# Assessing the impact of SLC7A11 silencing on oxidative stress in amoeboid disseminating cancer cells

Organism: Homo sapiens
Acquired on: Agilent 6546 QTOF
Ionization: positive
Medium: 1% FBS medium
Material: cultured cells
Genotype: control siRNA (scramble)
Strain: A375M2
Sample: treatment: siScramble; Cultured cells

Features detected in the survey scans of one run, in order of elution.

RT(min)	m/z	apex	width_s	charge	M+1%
9.71	521.038	5.7e3	6	-	-
9.73	696.536	2.0e4	6	1	41
9.73	107.049	1.2e4	7	-	-
9.73	359.763	1.1e4	6	-	-
9.73	351.092	7.0e3	8	-	-
9.73	127.072	7.0e3	16	-	-
9.74	432.278	1.9e4	8	1	22
9.74	370.160	8.1e3	7	-	-
9.76	432.279	1.9e4	9	1	23
9.76	299.071	1.1e4	13	-	-
9.76	195.112	9.7e3	8	-	-
9.76	618.113	9.7e3	13	1	31
9.76	415.252	9.0e3	6	-	-
9.76	453.207	7.5e3	6	-	-
9.76	247.105	5.2e3	7	-	-
9.78	113.023	2.0e4	18	-	-
9.78	249.156	1.4e4	22	-	-
9.78	209.091	1.2e4	11	-	-
9.78	756.120	1.1e4	13	1	38
9.78	255.096	9.9e3	12	-	-
9.78	932.081	5.7e3	12	1	46
9.78	416.111	5.4e3	12	-	-
9.79	455.158	1.5e4	11	-	-
9.79	778.109	1.4e4	13	1	38
9.79	948.057	1.2e4	10	1	27
9.79	970.035	9.0e3	13	1	25
9.79	287.097	8.8e3	7	-	-
9.79	810.040	7.9e3	12	1	36
9.79	272.184	6.7e3	6	-	-
9.79	780.087	5.4e3	13	-	-
9.81	370.105	2.0e4	12	1	25
9.81	267.078	1.8e4	11	2	17
9.81	794.074	1.6e4	12	1	35
9.81	287.068	1.4e4	11	-	-
9.81	624.129	9.0e3	13	1	30
9.81	800.091	8.6e3	14	1	38
9.81	816.056	8.4e3	13	1	36
9.81	290.580	8.0e3	11	-	-
9.81	421.167	8.0e3	8	-	-
9.81	583.167	7.5e3	12	-	-
9.81	133.031	7.3e3	6	-	-
9.81	297.087	6.9e3	6	-	-
9.81	143.081	6.8e3	9	-	-
9.81	128.070	6.7e3	11	-	-
9.81	227.101	6.4e3	5	-	-
9.81	204.039	6.0e3	13	-	-
9.81	1115.357	5.5e3	9	1	63
9.81	317.236	5.4e3	5	-	-
9.81	268.081	5.2e3	10	-	-
9.81	822.071	5.0e3	14	-	-
9.83	340.258	2.6e4	7	1	19
9.83	158.026	1.7e4	11	-	-
9.83	291.094	1.3e4	8	-	-
9.83	758.106	1.3e4	11	1	27
9.83	212.038	9.4e3	18	-	-
9.83	405.524	8.4e3	13	2	37
9.83	1137.341	6.8e3	11	1	42
9.83	932.090	6.8e3	12	1	30
9.83	275.567	6.5e3	10	-	-
9.83	986.002	6.4e3	12	1	35
9.83	954.070	6.4e3	11	1	32
9.83	378.213	6.1e3	8	-	-
9.83	992.017	5.6e3	15	1	39
9.83	113.005	5.1e3	13	-	-
9.83	110.059	5.0e3	10	-	-
9.83	970.054	5.0e3	9	-	-
9.86	569.220	6.1e3	6	-	-
9.88	451.213	1.9e4	7	1	29
9.88	147.091	1.8e4	6	-	-
9.88	277.078	9.8e3	7	-	-
9.89	196.916	1.2e4	34	-	-
9.91	239.966	1.1e4	138	-	-
9.91	102.942	6.9e3	140	-	-
9.93	376.892	1.7e4	140	-	-
9.93	118.122	7.3e3	5	-	-
9.93	497.233	7.1e3	6	-	-
9.93	289.161	6.4e3	19	-	-
9.93	171.112	6.0e3	8	-	-
9.93	459.278	5.1e3	5	-	-
9.94	476.304	2.2e4	6	1	27
9.94	214.927	1.6e4	12	-	-
9.94	117.931	1.1e4	131	-	-
9.94	109.942	7.5e3	138	-	-
9.94	552.855	6.9e3	57	-	-
9.94	218.910	6.4e3	89	-	-
9.94	326.116	5.8e3	10	-	-
9.94	184.154	5.5e3	4	-	-
9.94	296.916	5.5e3	38	-	-
9.96	278.905	1.3e4	94	-	-
9.96	429.142	1.0e4	11	-	-
9.96	136.061	5.4e3	21	-	-
9.96	648.752	5.4e3	46	-	-
9.96	235.104	4.9e3	5	-	-
9.98	198.918	6.8e3	49	-	-
9.98	200.937	5.5e3	128	-	-
9.99	302.891	1.7e4	87	-	-
9.99	565.281	5.6e3	5	-	-
10.01	619.413	1.0e4	6	1	55
10.01	136.931	7.1e3	140	-	-
10.01	410.817	5.7e3	80	-	-
